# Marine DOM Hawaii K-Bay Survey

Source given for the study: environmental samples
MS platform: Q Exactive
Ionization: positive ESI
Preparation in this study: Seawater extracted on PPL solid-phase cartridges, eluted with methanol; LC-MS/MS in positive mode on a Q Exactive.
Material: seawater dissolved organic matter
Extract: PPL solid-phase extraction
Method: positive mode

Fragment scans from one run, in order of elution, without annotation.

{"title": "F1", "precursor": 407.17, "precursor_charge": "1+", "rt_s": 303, "mz_array": [89.0596, 103.0392, 119.0854, 133.0860, 157.1017, 283.1327, 325.1438, 327.1579, 343.1546, 345.1709, 361.1655, 371.1483, 373.1228, 389.1595, 390.1539, 391.1328, 391.1815, 407.1690], "intensity_array": [20, 14, 13, 19, 15, 14, 16, 13, 22, 15, 15, 14, 17, 28, 19, 17, 13, 100]}

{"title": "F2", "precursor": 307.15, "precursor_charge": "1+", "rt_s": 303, "mz_array": [93.0697, 119.0857, 145.1010, 157.1013, 159.1170, 161.0963, 173.0961, 187.1120, 201.0911, 201.1283, 215.1066, 243.1374, 261.1100, 261.1476, 262.1440, 289.1076, 289.1439, 290.1398], "intensity_array": [67, 65, 70, 61, 71, 56, 53, 64, 58, 56, 81, 58, 61, 59, 80, 57, 84, 100]}

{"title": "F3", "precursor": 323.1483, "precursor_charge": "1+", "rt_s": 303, "mz_array": [145.1010, 157.1011, 159.1169, 171.1172, 175.1120, 187.1115, 189.1274, 203.1058, 217.1227, 231.1375, 259.1327, 260.1289, 277.1436, 287.1272, 289.1430, 305.1379, 306.1348, 323.1474], "intensity_array": [21, 15, 17, 18, 21, 18, 15, 16, 22, 20, 29, 17, 21, 22, 17, 39, 31, 100]}

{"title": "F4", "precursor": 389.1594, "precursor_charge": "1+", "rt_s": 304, "mz_array": [83.0494, 89.0599, 97.0649, 105.0699, 107.0856, 109.0649, 121.0649, 123.0805, 137.0599, 145.1012, 157.1012, 291.1222, 309.1322, 337.1265, 355.1376, 371.1493, 372.1468, 389.1586], "intensity_array": [9, 12, 8, 8, 9, 10, 9, 10, 9, 9, 10, 11, 12, 14, 12, 16, 10, 100]}

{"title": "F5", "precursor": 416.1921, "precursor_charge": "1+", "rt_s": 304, "mz_array": [87.0437, 89.0600, 95.0492, 109.0641, 119.0848, 133.0852, 161.0953, 271.1302, 275.1260, 289.1399, 299.1248, 317.1358, 335.1462, 345.1306, 363.1413, 375.1365, 381.1562, 399.1353], "intensity_array": [41, 83, 57, 47, 45, 45, 42, 53, 42, 41, 45, 66, 82, 58, 100, 42, 76, 44]}

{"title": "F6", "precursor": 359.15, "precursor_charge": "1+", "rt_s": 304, "mz_array": [123.0804, 135.0805, 137.0596, 205.1224, 215.1073, 219.1016, 233.1167, 251.1280, 261.1113, 265.1073, 279.1225, 297.1317, 307.1164, 307.1535, 325.1280, 325.1643, 343.1389, 359.1491], "intensity_array": [12, 12, 10, 11, 10, 12, 15, 11, 16, 11, 17, 20, 18, 14, 31, 10, 12, 100]}

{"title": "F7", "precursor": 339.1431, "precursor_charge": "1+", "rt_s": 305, "mz_array": [145.1012, 161.0964, 173.0963, 187.1120, 215.1073, 257.1173, 259.1329, 275.1277, 277.1429, 293.1380, 303.1219, 305.1375, 321.1331, 322.1363, 322.1630, 323.1121, 323.1492, 339.1414], "intensity_array": [28, 28, 29, 28, 29, 33, 37, 51, 40, 27, 39, 55, 41, 33, 34, 63, 61, 100]}

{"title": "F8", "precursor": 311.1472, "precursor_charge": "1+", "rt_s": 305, "mz_array": [105.0699, 119.0857, 145.1010, 159.1170, 173.0961, 205.1220, 219.1021, 231.1017, 247.1322, 249.1113, 275.1277, 277.1096, 277.1387, 293.1382, 294.1352, 295.1174, 295.1540, 311.1455], "intensity_array": [27, 39, 27, 29, 30, 30, 27, 28, 38, 34, 30, 35, 35, 46, 50, 37, 39, 100]}

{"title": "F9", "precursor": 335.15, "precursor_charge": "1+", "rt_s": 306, "mz_array": [107.0856, 157.1013, 159.1165, 171.1171, 173.0963, 183.1172, 185.1321, 211.1117, 229.1225, 243.1380, 271.1331, 289.1436, 290.1409, 299.1276, 317.1392, 318.1359, 319.1571, 335.1475], "intensity_array": [13, 14, 12, 11, 11, 11, 11, 12, 17, 14, 20, 18, 11, 13, 25, 20, 11, 100]}

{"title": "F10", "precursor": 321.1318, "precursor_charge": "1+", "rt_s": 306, "mz_array": [119.0854, 145.1012, 157.1013, 171.1167, 173.0965, 187.1121, 215.1069, 229.1221, 257.1186, 257.1520, 275.1285, 275.1642, 285.1482, 303.1234, 303.1594, 304.1204, 304.1571, 321.1316], "intensity_array": [14, 14, 20, 15, 14, 15, 18, 18, 19, 19, 21, 16, 16, 23, 28, 13, 20, 100]}

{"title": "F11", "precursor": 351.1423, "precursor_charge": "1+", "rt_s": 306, "mz_array": [157.1015, 171.1167, 227.1065, 241.1231, 243.1368, 259.1337, 269.1180, 287.1275, 287.1635, 305.1378, 315.1586, 317.1383, 333.1333, 333.1699, 334.1313, 334.1678, 335.1485, 351.1421], "intensity_array": [17, 15, 14, 19, 16, 16, 15, 24, 15, 23, 15, 17, 29, 17, 20, 14, 25, 100]}

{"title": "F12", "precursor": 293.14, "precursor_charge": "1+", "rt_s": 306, "mz_array": [105.0701, 119.0859, 133.1010, 138.0917, 145.1015, 159.1169, 166.1221, 173.0958, 187.1117, 205.1210, 229.1232, 233.1157, 247.1334, 248.1276, 275.1294, 276.1237, 276.1604, 293.1374], "intensity_array": [17, 15, 15, 15, 19, 18, 16, 16, 24, 15, 24, 18, 27, 33, 27, 34, 16, 100]}

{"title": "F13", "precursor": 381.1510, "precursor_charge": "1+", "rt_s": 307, "mz_array": [213.1276, 229.1220, 243.1378, 255.1376, 257.1170, 271.1325, 273.1487, 299.1273, 301.1429, 317.1382, 319.1541, 329.1381, 335.1493, 345.1326, 347.1494, 363.1421, 365.1601, 381.1519], "intensity_array": [29, 35, 32, 33, 31, 33, 37, 31, 54, 50, 41, 35, 31, 36, 76, 49, 55, 100]}

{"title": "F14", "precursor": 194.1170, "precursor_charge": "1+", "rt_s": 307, "mz_array": [91.0541, 93.0699, 95.0492, 105.0698, 107.0491, 107.0855, 109.0647, 121.0645, 121.1011, 131.0858, 135.0440, 135.0801, 136.0473, 149.0960, 176.1058, 177.0908, 177.1267, 194.1175], "intensity_array": [3, 4, 3, 3, 6, 5, 3, 3, 6, 3, 58, 6, 6, 10, 3, 7, 3, 100]}

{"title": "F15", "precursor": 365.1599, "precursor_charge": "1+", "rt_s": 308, "mz_array": [213.1282, 241.1227, 255.1387, 257.1530, 273.1497, 283.1337, 285.1492, 301.1443, 303.1599, 319.1558, 329.1394, 331.1186, 331.1553, 343.1139, 347.1509, 348.1485, 349.1675, 365.1598], "intensity_array": [19, 22, 21, 16, 21, 21, 16, 32, 16, 18, 22, 17, 20, 18, 38, 39, 20, 100]}

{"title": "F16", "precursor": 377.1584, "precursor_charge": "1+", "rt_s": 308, "mz_array": [107.0855, 109.0651, 111.0805, 157.1009, 159.1170, 171.1168, 183.1168, 313.1433, 314.1427, 315.1576, 331.1552, 332.1512, 341.1389, 359.1497, 360.1456, 360.1857, 361.1648, 377.1583], "intensity_array": [9, 9, 9, 10, 9, 9, 11, 19, 11, 10, 18, 10, 10, 29, 18, 12, 9, 100]}

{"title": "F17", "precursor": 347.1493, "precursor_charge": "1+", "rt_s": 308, "mz_array": [95.0857, 119.0857, 135.0806, 147.0805, 157.1010, 159.1170, 171.1172, 195.1163, 255.1376, 267.1231, 283.1329, 295.1170, 301.1429, 329.1390, 329.1763, 330.1367, 330.1684, 347.1478], "intensity_array": [10, 11, 11, 10, 13, 10, 10, 10, 11, 9, 15, 9, 18, 23, 14, 13, 13, 100]}

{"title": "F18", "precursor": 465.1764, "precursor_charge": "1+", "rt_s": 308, "mz_array": [83.0493, 93.0700, 95.0493, 109.0650, 123.0803, 145.1012, 173.0961, 227.1064, 295.1307, 297.1484, 339.1599, 367.1546, 383.1472, 403.1754, 413.1608, 431.1805, 447.3459, 449.1845], "intensity_array": [73, 63, 63, 79, 66, 65, 79, 60, 65, 64, 59, 61, 77, 89, 63, 90, 100, 73]}

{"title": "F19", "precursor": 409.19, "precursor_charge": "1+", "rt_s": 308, "mz_array": [215.1077, 227.1073, 283.1328, 285.1475, 301.1427, 311.1269, 327.1217, 327.1590, 329.1383, 345.1356, 347.1491, 357.1333, 373.1652, 375.1439, 391.1292, 391.1810, 393.1540, 409.1841], "intensity_array": [19, 19, 23, 21, 23, 19, 20, 22, 32, 24, 40, 30, 19, 57, 22, 22, 49, 100]}

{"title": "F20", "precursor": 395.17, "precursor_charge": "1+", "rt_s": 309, "mz_array": [229.1224, 271.1325, 285.1478, 313.1425, 315.1217, 315.1584, 331.1538, 333.1334, 333.1640, 343.1543, 359.1493, 361.1276, 361.1654, 377.1591, 378.1573, 379.1338, 379.1815, 395.1683], "intensity_array": [26, 33, 30, 27, 34, 49, 38, 35, 29, 35, 31, 55, 45, 43, 27, 45, 37, 100]}

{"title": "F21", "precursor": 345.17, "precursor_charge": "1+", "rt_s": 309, "mz_array": [83.0493, 105.0697, 109.0646, 121.1013, 133.1010, 145.1012, 147.0806, 149.0964, 151.0753, 159.1170, 161.0965, 233.1178, 247.1332, 265.1069, 293.1383, 311.1119, 311.1490, 345.1717], "intensity_array": [17, 22, 23, 19, 18, 23, 17, 17, 17, 17, 18, 18, 21, 23, 32, 36, 28, 100]}

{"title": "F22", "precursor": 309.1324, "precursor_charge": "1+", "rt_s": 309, "mz_array": [119.0854, 157.1014, 161.0963, 166.1230, 173.0957, 203.1060, 217.1224, 236.1278, 245.1167, 263.1277, 264.1239, 275.1276, 291.1230, 291.1594, 292.1190, 292.1550, 293.1381, 309.1310], "intensity_array": [18, 20, 18, 29, 17, 21, 25, 26, 27, 26, 32, 20, 31, 19, 33, 21, 25, 100]}

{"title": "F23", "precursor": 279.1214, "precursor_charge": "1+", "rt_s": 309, "mz_array": [95.0492, 99.0442, 105.0700, 119.0857, 131.0852, 145.1011, 159.1166, 173.0963, 187.1116, 191.1069, 215.1066, 233.1170, 234.1129, 261.1094, 261.1476, 262.1082, 262.1442, 279.1207], "intensity_array": [14, 16, 15, 13, 13, 16, 13, 15, 15, 13, 18, 20, 22, 16, 15, 22, 18, 100]}

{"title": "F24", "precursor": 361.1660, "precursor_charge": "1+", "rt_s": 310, "mz_array": [83.0494, 95.0856, 109.0647, 121.1015, 123.0807, 133.1012, 135.0803, 145.1014, 173.0962, 183.1170, 297.1487, 309.1330, 315.1586, 316.1575, 343.1167, 343.1549, 344.1510, 361.1640], "intensity_array": [9, 9, 10, 8, 10, 11, 8, 9, 11, 9, 14, 10, 13, 8, 9, 20, 12, 100]}

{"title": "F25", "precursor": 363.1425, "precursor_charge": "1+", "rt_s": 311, "mz_array": [145.1012, 157.1014, 171.1166, 229.1221, 243.1379, 255.1408, 257.1156, 271.1331, 299.1275, 299.1636, 317.1386, 327.1599, 345.1347, 345.1680, 346.1294, 346.1674, 347.1496, 363.1421], "intensity_array": [10, 11, 10, 11, 10, 11, 12, 13, 16, 13, 18, 14, 19, 19, 10, 18, 12, 100]}

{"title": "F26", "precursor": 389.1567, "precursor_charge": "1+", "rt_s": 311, "mz_array": [93.0698, 95.0490, 97.0650, 107.0856, 119.0856, 123.0804, 133.1010, 159.0808, 291.1213, 309.1330, 325.1434, 337.1273, 343.1542, 349.1272, 355.1384, 371.1494, 372.1444, 389.1582], "intensity_array": [8, 9, 8, 8, 8, 9, 8, 8, 8, 9, 8, 9, 9, 9, 10, 10, 12, 100]}

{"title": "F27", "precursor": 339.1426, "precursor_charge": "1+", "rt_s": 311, "mz_array": [133.1012, 159.1169, 161.0961, 187.1121, 215.1067, 229.1223, 231.1385, 257.1169, 259.1324, 275.1276, 277.1434, 303.1582, 305.1380, 321.1327, 322.1351, 322.1618, 323.1490, 339.1418], "intensity_array": [33, 31, 33, 34, 41, 38, 36, 34, 32, 48, 34, 37, 67, 43, 37, 33, 64, 100]}

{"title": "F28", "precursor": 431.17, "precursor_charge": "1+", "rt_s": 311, "mz_array": [89.0600, 95.0493, 107.0857, 109.0651, 119.0856, 121.0648, 135.0803, 159.0804, 305.1375, 333.1331, 337.1286, 351.1445, 379.1362, 379.1771, 391.1354, 397.1456, 413.1623, 431.1708], "intensity_array": [13, 21, 18, 17, 12, 14, 14, 12, 13, 18, 15, 23, 29, 13, 15, 23, 14, 100]}

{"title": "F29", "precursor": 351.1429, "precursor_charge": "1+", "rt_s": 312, "mz_array": [171.1169, 173.0959, 199.1119, 227.1077, 241.1220, 245.1176, 259.1322, 271.1326, 287.1276, 289.1434, 305.1374, 315.1588, 317.1383, 333.1332, 333.1700, 334.1667, 335.1490, 351.1422], "intensity_array": [17, 15, 14, 14, 14, 14, 17, 14, 27, 14, 24, 17, 19, 25, 14, 20, 26, 100]}

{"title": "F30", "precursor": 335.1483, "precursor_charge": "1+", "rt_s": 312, "mz_array": [133.1009, 145.1011, 157.1012, 159.1167, 173.0964, 187.1112, 215.1075, 225.1279, 229.1227, 243.1382, 271.1334, 273.1480, 289.1433, 299.1276, 317.1383, 317.1745, 318.1360, 335.1475], "intensity_array": [12, 11, 15, 14, 12, 12, 11, 12, 14, 16, 21, 11, 26, 14, 23, 13, 18, 100]}

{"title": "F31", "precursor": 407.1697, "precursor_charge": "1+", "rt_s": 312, "mz_array": [87.0442, 89.0598, 103.0389, 109.0650, 133.0860, 145.1008, 164.9509, 173.0958, 283.1332, 343.1544, 345.1720, 371.1460, 373.1686, 389.1605, 390.1558, 391.1315, 391.1839, 407.1685], "intensity_array": [16, 26, 15, 17, 18, 15, 27, 16, 15, 23, 14, 17, 15, 26, 15, 17, 16, 100]}

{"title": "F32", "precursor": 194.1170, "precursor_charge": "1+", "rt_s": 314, "mz_array": [91.0543, 93.0700, 105.0698, 107.0492, 107.0855, 109.0648, 121.0652, 121.1013, 131.0856, 135.0440, 135.0802, 135.1168, 136.0473, 149.0597, 149.0962, 153.0905, 177.0908, 194.1175], "intensity_array": [2, 4, 2, 5, 6, 2, 3, 5, 3, 54, 6, 5, 5, 2, 9, 2, 5, 100]}

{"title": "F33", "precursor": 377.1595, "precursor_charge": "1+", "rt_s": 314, "mz_array": [83.0494, 119.0855, 133.1012, 157.1012, 163.0754, 267.1379, 269.1531, 271.1331, 285.1488, 295.1328, 313.1428, 315.1581, 331.1541, 332.1512, 341.1399, 359.1499, 360.1439, 377.1583], "intensity_array": [9, 8, 9, 9, 8, 8, 8, 8, 11, 8, 17, 9, 14, 14, 11, 19, 16, 100]}

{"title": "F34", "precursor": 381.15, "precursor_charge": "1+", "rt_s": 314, "mz_array": [171.1169, 229.1225, 255.1383, 271.1327, 273.1482, 275.1276, 283.1324, 299.1269, 301.1427, 317.1383, 319.1537, 329.1382, 345.1332, 347.1493, 363.1438, 364.1390, 365.1600, 381.1521], "intensity_array": [31, 31, 37, 40, 36, 34, 39, 39, 62, 47, 50, 43, 36, 78, 58, 35, 75, 100]}

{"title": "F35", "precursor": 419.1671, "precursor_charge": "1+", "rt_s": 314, "mz_array": [95.0497, 95.0859, 99.0443, 107.0859, 109.0646, 119.0860, 123.0808, 147.0807, 159.1174, 161.0966, 171.1173, 177.0917, 355.1552, 373.1674, 385.1671, 401.1588, 402.1538, 419.1714], "intensity_array": [7, 7, 8, 8, 10, 8, 7, 7, 9, 8, 8, 7, 8, 8, 7, 14, 11, 100]}

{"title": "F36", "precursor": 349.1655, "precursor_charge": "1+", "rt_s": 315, "mz_array": [157.1012, 171.1167, 173.0964, 187.1113, 197.1324, 211.1117, 229.1219, 243.1373, 257.1164, 257.1555, 267.1378, 281.1491, 285.1481, 303.1588, 313.1431, 331.1537, 332.1515, 349.1641], "intensity_array": [17, 18, 19, 18, 16, 17, 21, 22, 17, 17, 17, 24, 34, 19, 18, 32, 29, 100]}

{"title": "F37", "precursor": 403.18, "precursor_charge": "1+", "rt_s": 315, "mz_array": [81.0699, 93.0700, 109.0648, 119.0856, 121.0649, 123.0805, 133.1010, 175.1116, 305.1371, 309.1330, 323.1482, 339.1583, 351.1451, 363.1426, 369.1562, 385.1661, 386.1626, 403.1744], "intensity_array": [11, 10, 12, 10, 9, 10, 11, 10, 11, 10, 15, 11, 13, 12, 18, 18, 12, 100]}

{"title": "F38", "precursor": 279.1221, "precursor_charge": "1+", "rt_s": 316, "mz_array": [119.0856, 131.0855, 145.1016, 159.1174, 173.0964, 177.0906, 187.1116, 191.1057, 205.1226, 215.1072, 219.1014, 233.1174, 234.1127, 261.1113, 261.1474, 262.1082, 262.1452, 279.1207], "intensity_array": [14, 15, 18, 16, 20, 13, 19, 13, 15, 16, 13, 26, 17, 23, 18, 17, 17, 100]}

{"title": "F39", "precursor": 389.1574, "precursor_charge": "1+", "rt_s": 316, "mz_array": [83.0492, 95.0492, 95.0855, 119.0855, 131.0856, 133.1011, 149.0958, 187.1117, 255.1376, 309.1317, 325.1420, 337.1265, 343.1538, 349.1272, 355.1397, 371.1483, 372.1470, 389.1582], "intensity_array": [6, 6, 6, 7, 6, 6, 6, 6, 6, 7, 8, 6, 7, 7, 6, 12, 8, 100]}

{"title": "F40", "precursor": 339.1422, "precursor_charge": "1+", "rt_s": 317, "mz_array": [119.0854, 145.1013, 187.1118, 201.1275, 215.1077, 229.1228, 233.1171, 257.1174, 259.1320, 275.1275, 277.1429, 293.1357, 303.1223, 305.1376, 305.1743, 321.1330, 323.1490, 339.1418], "intensity_array": [39, 41, 40, 34, 34, 39, 39, 38, 43, 48, 44, 34, 42, 69, 39, 56, 74, 100]}

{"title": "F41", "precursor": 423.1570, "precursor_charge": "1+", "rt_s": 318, "mz_array": [83.0494, 109.0647, 241.1229, 255.1017, 255.1378, 297.1475, 315.1593, 325.1434, 341.1382, 343.1542, 359.1497, 361.1649, 371.1488, 387.1395, 389.1613, 405.1494, 407.1752, 423.1523], "intensity_array": [28, 30, 26, 26, 27, 31, 31, 36, 32, 59, 33, 55, 55, 30, 63, 44, 56, 100]}

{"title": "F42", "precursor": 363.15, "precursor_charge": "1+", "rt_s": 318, "mz_array": [93.0702, 157.1012, 159.1165, 171.1163, 183.1162, 211.1482, 229.1225, 243.1372, 271.1327, 299.1279, 299.1641, 301.1422, 317.1378, 327.1595, 345.1343, 345.1673, 346.1690, 347.1494], "intensity_array": [50, 53, 47, 56, 52, 44, 48, 50, 71, 70, 57, 56, 98, 60, 100, 84, 87, 64]}

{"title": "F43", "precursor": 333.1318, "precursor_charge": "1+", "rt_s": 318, "mz_array": [95.0855, 107.0855, 119.0857, 133.1012, 157.1011, 159.1170, 171.1167, 199.1114, 269.1178, 269.1536, 287.1283, 287.1641, 288.1259, 315.1216, 315.1593, 316.1200, 316.1559, 333.1316], "intensity_array": [11, 10, 13, 10, 9, 11, 12, 9, 11, 14, 11, 13, 9, 18, 23, 10, 17, 100]}

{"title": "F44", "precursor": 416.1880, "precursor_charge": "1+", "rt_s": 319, "mz_array": [119.0850, 121.0648, 147.0803, 157.1013, 161.0963, 191.1070, 229.1223, 271.1324, 299.1272, 317.1385, 321.1336, 335.1487, 345.1322, 353.1644, 363.1433, 375.1406, 381.1559, 399.1349], "intensity_array": [63, 53, 48, 50, 48, 46, 52, 51, 45, 75, 47, 100, 51, 60, 68, 50, 83, 63]}

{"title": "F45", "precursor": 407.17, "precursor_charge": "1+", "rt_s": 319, "mz_array": [95.0491, 109.0648, 119.0860, 241.1223, 271.1319, 301.1423, 327.1578, 343.1532, 345.1713, 361.1664, 371.1476, 373.1273, 373.1674, 389.1585, 390.1592, 390.2162, 391.1754, 407.1673], "intensity_array": [14, 16, 14, 15, 15, 14, 15, 24, 17, 16, 18, 20, 20, 29, 20, 18, 14, 100]}

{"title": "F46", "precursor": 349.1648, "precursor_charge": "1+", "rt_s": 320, "mz_array": [109.0648, 119.0853, 157.1014, 159.1166, 171.1169, 173.0966, 197.1328, 199.1123, 229.1222, 243.1373, 257.1540, 285.1483, 303.1585, 313.1434, 331.1175, 331.1539, 332.1519, 349.1639], "intensity_array": [13, 14, 16, 14, 14, 15, 14, 15, 13, 15, 15, 18, 22, 14, 14, 25, 21, 100]}

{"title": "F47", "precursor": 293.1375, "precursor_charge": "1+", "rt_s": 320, "mz_array": [81.0702, 119.0856, 123.0804, 145.1011, 159.1168, 173.0956, 173.1322, 187.1119, 201.1272, 205.1229, 229.1220, 233.1163, 247.1324, 248.1282, 275.1284, 276.1243, 276.1602, 293.1366], "intensity_array": [13, 13, 13, 18, 23, 14, 13, 22, 17, 16, 20, 16, 25, 22, 30, 27, 15, 100]}

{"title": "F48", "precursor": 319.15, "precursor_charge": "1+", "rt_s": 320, "mz_array": [93.0699, 95.0491, 105.0699, 119.0860, 157.1011, 171.1169, 185.0962, 185.1322, 213.0907, 213.1283, 241.1218, 255.1376, 273.1486, 274.1465, 288.1201, 301.1432, 302.1405, 319.1541], "intensity_array": [25, 15, 15, 18, 18, 14, 16, 14, 14, 17, 18, 20, 23, 17, 26, 29, 27, 100]}

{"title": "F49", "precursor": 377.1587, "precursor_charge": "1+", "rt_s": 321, "mz_array": [93.0701, 107.0856, 109.0649, 199.1117, 225.1276, 243.1382, 267.1376, 271.1322, 285.1486, 313.1429, 314.1415, 315.1575, 331.1542, 359.1491, 360.1425, 360.1820, 361.1683, 377.1579], "intensity_array": [13, 9, 8, 7, 10, 8, 7, 8, 8, 15, 8, 8, 12, 15, 13, 9, 8, 100]}

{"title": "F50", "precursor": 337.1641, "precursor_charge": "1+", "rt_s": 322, "mz_array": [157.1015, 159.1170, 171.1171, 173.0964, 213.1277, 255.1379, 273.1486, 275.1271, 301.1432, 303.1227, 303.1590, 315.1162, 319.1212, 319.1514, 320.1520, 321.1327, 321.1699, 337.1630], "intensity_array": [20, 19, 19, 18, 20, 21, 27, 19, 31, 21, 22, 35, 21, 26, 32, 31, 24, 100]}

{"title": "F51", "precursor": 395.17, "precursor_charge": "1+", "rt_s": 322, "mz_array": [269.1532, 271.1326, 285.1483, 313.1429, 315.1223, 315.1591, 331.1543, 333.1321, 333.1702, 343.1544, 359.1491, 361.1273, 361.1650, 377.1599, 378.1526, 379.1328, 379.1805, 395.1667], "intensity_array": [33, 28, 29, 52, 28, 43, 41, 36, 29, 40, 43, 55, 63, 48, 30, 32, 41, 100]}

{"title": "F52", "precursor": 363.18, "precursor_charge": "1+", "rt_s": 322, "mz_array": [171.1174, 197.1333, 211.1118, 229.1224, 243.1375, 257.1172, 271.1331, 299.1273, 299.1633, 317.1384, 327.1213, 327.1595, 345.1323, 345.1700, 346.1313, 346.1680, 347.1487, 363.1811], "intensity_array": [15, 13, 13, 14, 13, 14, 19, 16, 18, 20, 13, 18, 28, 25, 15, 20, 20, 100]}

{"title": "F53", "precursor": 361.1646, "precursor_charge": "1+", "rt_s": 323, "mz_array": [95.0855, 119.0856, 145.1012, 173.0962, 183.1172, 187.1117, 215.1064, 243.1385, 253.1226, 271.1324, 299.1268, 299.1634, 317.1384, 327.1591, 345.1353, 345.1646, 346.1673, 347.1502], "intensity_array": [42, 43, 48, 51, 42, 43, 44, 46, 45, 69, 61, 65, 62, 45, 100, 89, 87, 48]}

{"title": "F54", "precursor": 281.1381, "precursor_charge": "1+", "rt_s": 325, "mz_array": [101.0597, 107.0855, 119.0853, 133.1010, 147.1169, 175.1122, 189.1272, 195.1376, 203.1065, 217.1230, 222.1492, 235.1325, 236.1283, 245.1161, 263.1277, 264.1249, 264.1596, 281.1362], "intensity_array": [54, 25, 27, 29, 24, 27, 27, 30, 29, 44, 37, 37, 24, 25, 41, 30, 48, 100]}

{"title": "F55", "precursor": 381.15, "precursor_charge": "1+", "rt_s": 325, "mz_array": [171.1172, 255.1377, 271.1327, 273.1481, 283.1326, 289.1433, 301.1430, 317.1384, 319.1541, 329.1380, 335.1496, 345.1333, 347.1491, 363.1419, 363.1831, 364.1390, 365.1597, 381.1516], "intensity_array": [25, 29, 33, 31, 26, 30, 45, 49, 44, 41, 26, 32, 68, 46, 30, 28, 64, 100]}

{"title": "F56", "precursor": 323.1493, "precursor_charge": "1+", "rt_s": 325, "mz_array": [145.1011, 159.1168, 161.0963, 171.1168, 203.1072, 217.1226, 231.1383, 259.1328, 261.1473, 277.1427, 287.1269, 289.1432, 305.1377, 305.1744, 306.1354, 306.1717, 307.1537, 323.1467], "intensity_array": [18, 17, 19, 18, 22, 19, 24, 32, 26, 22, 24, 19, 31, 22, 26, 17, 24, 100]}

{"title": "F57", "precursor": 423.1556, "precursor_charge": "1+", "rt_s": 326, "mz_array": [119.0857, 135.0802, 145.1012, 157.1010, 173.0962, 241.1224, 243.1377, 297.1482, 315.1584, 343.1544, 361.1651, 371.1490, 387.1385, 389.1597, 405.1488, 406.2117, 407.1743, 423.1544], "intensity_array": [30, 28, 28, 27, 28, 27, 32, 37, 38, 62, 52, 42, 30, 69, 44, 28, 38, 100]}

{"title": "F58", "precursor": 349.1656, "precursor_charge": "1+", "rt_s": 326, "mz_array": [157.1011, 171.1171, 215.1070, 225.1277, 229.1228, 243.1381, 257.1168, 257.1541, 267.1380, 285.1483, 287.1276, 303.1590, 313.1428, 331.1175, 331.1543, 332.1515, 333.1330, 349.1635], "intensity_array": [16, 17, 14, 16, 16, 18, 19, 22, 15, 26, 15, 21, 18, 15, 36, 26, 15, 100]}

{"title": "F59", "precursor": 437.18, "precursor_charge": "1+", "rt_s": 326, "mz_array": [107.0856, 119.0856, 159.0805, 173.0964, 267.1379, 313.1420, 327.1586, 339.1578, 355.1538, 357.1698, 375.1856, 385.1689, 401.1585, 403.1369, 403.1814, 419.1731, 421.1875, 437.1777], "intensity_array": [22, 21, 21, 23, 25, 25, 21, 23, 22, 28, 29, 27, 23, 22, 38, 29, 22, 100]}

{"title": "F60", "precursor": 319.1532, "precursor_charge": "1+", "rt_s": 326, "mz_array": [119.0857, 133.1010, 143.0856, 145.1012, 157.1012, 161.0963, 171.1172, 185.1326, 187.1120, 213.1276, 255.1384, 259.1325, 273.1490, 301.1079, 301.1437, 302.1396, 302.1752, 319.1535], "intensity_array": [12, 12, 13, 12, 15, 12, 15, 12, 14, 13, 17, 12, 18, 12, 26, 18, 13, 100]}

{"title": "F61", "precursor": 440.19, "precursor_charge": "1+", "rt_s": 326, "mz_array": [109.0650, 123.0809, 213.1278, 215.1072, 229.1229, 271.1332, 299.1268, 313.1427, 331.1540, 341.1399, 341.1741, 359.1492, 359.1873, 377.1582, 387.1422, 405.1497, 405.1937, 423.1600], "intensity_array": [38, 43, 38, 38, 37, 36, 38, 45, 41, 50, 45, 78, 42, 86, 63, 100, 50, 75]}

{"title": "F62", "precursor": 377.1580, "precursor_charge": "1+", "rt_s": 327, "mz_array": [133.1015, 157.1015, 171.1170, 215.1067, 225.1274, 271.1336, 285.1483, 313.1430, 315.1577, 331.1541, 332.1513, 341.1395, 359.1489, 359.1859, 360.1448, 360.1860, 361.1672, 377.1579], "intensity_array": [8, 9, 9, 8, 10, 9, 10, 17, 8, 14, 9, 10, 21, 8, 11, 10, 10, 100]}

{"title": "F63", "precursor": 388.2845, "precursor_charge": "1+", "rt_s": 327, "mz_array": [79.0544, 81.0701, 93.0701, 105.0699, 107.0855, 112.1121, 119.0857, 131.0855, 133.1012, 138.1277, 145.1015, 159.1168, 164.1438, 192.1745, 326.2836, 370.2747, 371.1455, 388.2851], "intensity_array": [1, 1, 2, 1, 1, 7, 1, 1, 1, 2, 1, 1, 1, 1, 2, 3, 1, 100]}

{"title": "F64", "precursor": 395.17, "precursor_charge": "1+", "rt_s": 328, "mz_array": [243.1378, 271.1328, 297.1482, 313.1421, 315.1212, 315.1582, 331.1539, 333.1322, 333.1696, 343.1546, 359.1494, 361.1271, 361.1653, 377.1592, 378.1547, 379.1347, 379.1794, 395.1671], "intensity_array": [31, 36, 35, 36, 33, 59, 50, 47, 35, 37, 33, 60, 61, 57, 32, 48, 53, 100]}

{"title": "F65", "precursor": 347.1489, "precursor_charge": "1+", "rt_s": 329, "mz_array": [93.0699, 107.0855, 157.1015, 159.0805, 159.1170, 195.1169, 227.1066, 241.1221, 255.1380, 283.1362, 283.1664, 301.1431, 307.1162, 329.1380, 329.1757, 330.1349, 330.1716, 347.1474], "intensity_array": [8, 9, 8, 8, 8, 8, 8, 10, 10, 10, 11, 18, 8, 20, 12, 11, 10, 100]}

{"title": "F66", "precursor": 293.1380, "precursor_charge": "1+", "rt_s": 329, "mz_array": [109.0650, 119.0854, 145.1010, 157.1013, 159.1167, 161.0961, 171.1172, 187.1118, 201.1276, 205.1232, 229.1221, 232.1322, 247.1311, 248.1274, 275.1277, 276.1248, 276.1594, 293.1367], "intensity_array": [15, 18, 15, 12, 17, 13, 12, 14, 16, 13, 22, 16, 21, 16, 25, 22, 17, 100]}

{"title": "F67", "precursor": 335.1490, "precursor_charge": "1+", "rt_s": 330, "mz_array": [107.0854, 145.1012, 157.1014, 159.1165, 161.0958, 173.0962, 211.1123, 215.1066, 229.1221, 243.1378, 253.1220, 271.1330, 289.1429, 317.1381, 318.1430, 318.1695, 319.1529, 335.1470], "intensity_array": [11, 13, 13, 11, 11, 11, 11, 11, 18, 16, 11, 21, 23, 28, 11, 11, 11, 100]}

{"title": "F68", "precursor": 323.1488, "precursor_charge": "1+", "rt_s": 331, "mz_array": [119.0852, 157.1012, 159.1171, 171.1167, 199.1117, 203.1059, 217.1227, 231.1382, 245.1162, 259.1328, 261.1478, 277.1437, 287.1274, 289.1430, 305.1379, 306.1693, 307.1543, 323.1472], "intensity_array": [17, 16, 15, 17, 18, 16, 23, 20, 15, 27, 22, 24, 17, 16, 32, 16, 18, 100]}

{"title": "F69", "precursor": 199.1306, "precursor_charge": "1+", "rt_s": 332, "mz_array": [88.9685, 100.0757, 106.9920, 107.9505, 114.9717, 125.0026, 125.9610, 128.9507, 135.9454, 139.0753, 146.9614, 153.9561, 158.0029, 158.9614, 176.0135, 176.9722, 181.1416, 199.1306], "intensity_array": [7, 4, 8, 5, 5, 18, 7, 47, 18, 5, 33, 13, 8, 16, 6, 5, 9, 100]}

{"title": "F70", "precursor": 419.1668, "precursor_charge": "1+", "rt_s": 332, "mz_array": [93.0698, 97.0649, 109.0646, 114.0911, 119.0855, 133.1012, 171.1169, 173.0960, 199.1115, 215.1059, 227.1066, 355.1537, 373.1644, 401.1540, 401.1977, 402.1599, 403.1764, 419.1678], "intensity_array": [9, 7, 9, 7, 8, 7, 8, 8, 8, 7, 8, 7, 10, 13, 9, 10, 8, 100]}

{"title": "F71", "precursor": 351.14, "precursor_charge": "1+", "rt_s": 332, "mz_array": [171.1168, 187.1122, 199.1118, 243.1380, 245.1161, 259.1328, 271.1329, 287.1276, 287.1636, 289.1434, 305.1376, 315.1591, 317.1389, 333.1328, 333.1694, 334.1692, 335.1490, 351.1421], "intensity_array": [23, 19, 20, 21, 21, 22, 20, 28, 19, 28, 28, 25, 30, 37, 29, 21, 39, 100]}

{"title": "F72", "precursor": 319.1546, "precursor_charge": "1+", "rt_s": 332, "mz_array": [81.0702, 105.0699, 109.0650, 145.1010, 157.1013, 171.1169, 185.1322, 213.1274, 227.1431, 255.1384, 259.1330, 273.1494, 274.1463, 301.1438, 301.1799, 302.1411, 302.1780, 319.1538], "intensity_array": [11, 12, 12, 11, 12, 19, 12, 17, 14, 16, 12, 25, 14, 29, 11, 17, 12, 100]}

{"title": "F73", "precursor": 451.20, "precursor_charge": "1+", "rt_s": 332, "mz_array": [83.0494, 89.0597, 95.0488, 107.0856, 109.0647, 119.0855, 159.1171, 369.1692, 371.1461, 371.1859, 389.1571, 399.1870, 417.1468, 417.1938, 433.1852, 435.1559, 447.3450, 451.1994], "intensity_array": [37, 46, 42, 38, 38, 39, 37, 39, 47, 39, 55, 48, 59, 39, 36, 57, 63, 100]}

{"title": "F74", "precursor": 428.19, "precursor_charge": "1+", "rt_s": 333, "mz_array": [93.0698, 95.0493, 109.0647, 119.0855, 173.0963, 189.0907, 287.1279, 301.1430, 329.1379, 329.1752, 333.1332, 347.1492, 365.1616, 375.1418, 387.1411, 393.1510, 393.1935, 411.1700], "intensity_array": [37, 38, 44, 37, 37, 37, 38, 37, 68, 38, 36, 77, 61, 79, 37, 100, 37, 76]}
